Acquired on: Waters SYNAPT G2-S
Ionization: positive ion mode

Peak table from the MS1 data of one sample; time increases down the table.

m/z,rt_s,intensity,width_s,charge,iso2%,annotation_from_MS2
194.116,22,7.4e2,1,-,-,
194.115,35,6.5e2,1,-,-,
280.093,47,8.1e2,2,-,-,
194.115,47,6.1e2,3,-,-,
428.032,63,7.3e2,7,-,-,
194.116,68,6.0e2,1,-,-,
165.003,72,7.9e2,2,-,-,
194.116,79,6.0e2,1,-,-,
280.094,95,7.4e2,7,-,-,
150.111,97,1.0e3,3,-,-,
194.116,99,6.5e2,2,-,-,
150.111,118,5.9e2,3,-,-,
124.024,122,6.3e2,1,-,-,
256.962,131,6.5e2,9,-,-,
280.092,131,6.1e2,1,-,-,
124.023,132,7.2e2,3,-,-,
136.061,134,5.8e2,3,1,-,
280.093,136,9.0e2,2,-,-,
256.962,145,6.8e2,1,-,-,
82.998,146,6.4e2,3,-,-,
256.962,148,5.9e2,2,-,-,
124.024,152,8.4e2,2,-,-,
256.962,164,7.2e2,2,-,-,
194.116,170,5.9e2,2,-,-,
124.024,171,6.8e2,3,-,-,
280.094,196,7.0e2,5,-,-,
124.025,211,7.0e2,1,-,-,
280.094,223,8.3e2,6,-,-,
280.095,233,6.5e2,4,-,-,
82.997,235,6.7e2,1,-,-,
280.094,239,7.0e2,6,-,-,
280.093,252,8.0e2,1,-,-,
767.102,253,6.0e2,2,2,-,
280.094,257,7.3e2,5,-,-,
82.997,257,6.2e2,1,-,-,
124.024,266,7.8e2,12,-,-,
194.116,267,7.0e2,1,-,-,
256.964,269,6.2e2,4,-,-,
280.094,277,8.6e2,2,-,-,
124.024,284,9.5e2,3,-,-,
280.095,297,7.9e2,3,-,-,
140.001,311,7.9e2,1,-,-,
280.094,316,7.2e2,22,-,-,
428.032,317,6.1e2,1,-,-,
140.001,318,5.8e2,5,-,-,
256.962,323,9.2e2,2,-,-,
98.975,324,4.2e3,213,-,-,
428.033,327,7.0e2,6,-,-,
418.573,329,1.2e3,2,1,-,
194.117,330,6.2e2,2,-,-,
124.024,333,6.3e2,9,-,-,
140.001,339,5.9e2,1,-,-,
124.024,341,7.2e2,11,-,-,
428.030,343,6.9e2,2,-,-,
419.580,343,6.2e2,6,-,-,
339.228,351,5.7e2,2,-,-,
124.024,351,6.2e2,2,-,-,
82.997,354,5.9e2,3,-,-,
428.032,356,6.4e2,2,-,-,
140.001,361,6.2e2,2,-,-,
124.023,361,7.3e2,2,-,-,
327.197,368,7.2e2,2,-,-,
194.117,372,6.7e2,5,-,-,
271.199,372,5.9e2,4,-,-,
124.024,375,8.2e2,1,-,-,
312.226,379,7.1e2,6,-,-,
194.116,380,6.1e2,6,1,-,
280.094,382,9.1e2,8,-,-,
448.569,387,1.3e3,19,-,-,
426.589,389,1.7e5,10,2,-,
384.561,389,1.4e5,10,2,-,
428.032,389,9.4e4,10,1,2,
261.124,389,2.2e4,10,1,-,
159.057,389,1.2e4,10,1,-,
410.022,389,8.2e3,17,1,-,
446.064,389,4.2e3,23,2,-,
57.070,389,3.2e3,10,1,-,
443.157,389,2.9e3,10,1,-,
375.556,389,2.8e3,18,2,-,
417.584,389,2.1e3,19,-,-,
771.118,389,2.0e3,10,-,-,
330.057,389,1.7e3,10,-,-,
359.100,389,1.7e3,7,-,-,
717.118,389,1.2e3,9,1,-,
529.980,389,9.4e2,22,-,-,
162.093,389,7.5e2,9,-,-,
852.171,391,6.6e5,10,1,10,
768.114,391,1.1e5,10,1,8,
345.181,391,5.3e4,9,1,3,
507.998,391,2.4e4,10,1,3,
243.114,391,2.2e4,10,1,5,
136.061,391,1.0e4,10,1,-,C5H6N5+
341.090,391,1.0e4,10,1,5,
871.143,391,6.8e3,10,2,-,
425.146,391,4.9e3,13,1,11,
592.054,391,3.7e3,10,1,-,
438.076,391,1.5e3,13,1,-,
691.083,391,1.4e3,8,-,-,
872.645,391,9.4e2,8,-,-,
863.654,392,9.3e2,10,2,-,
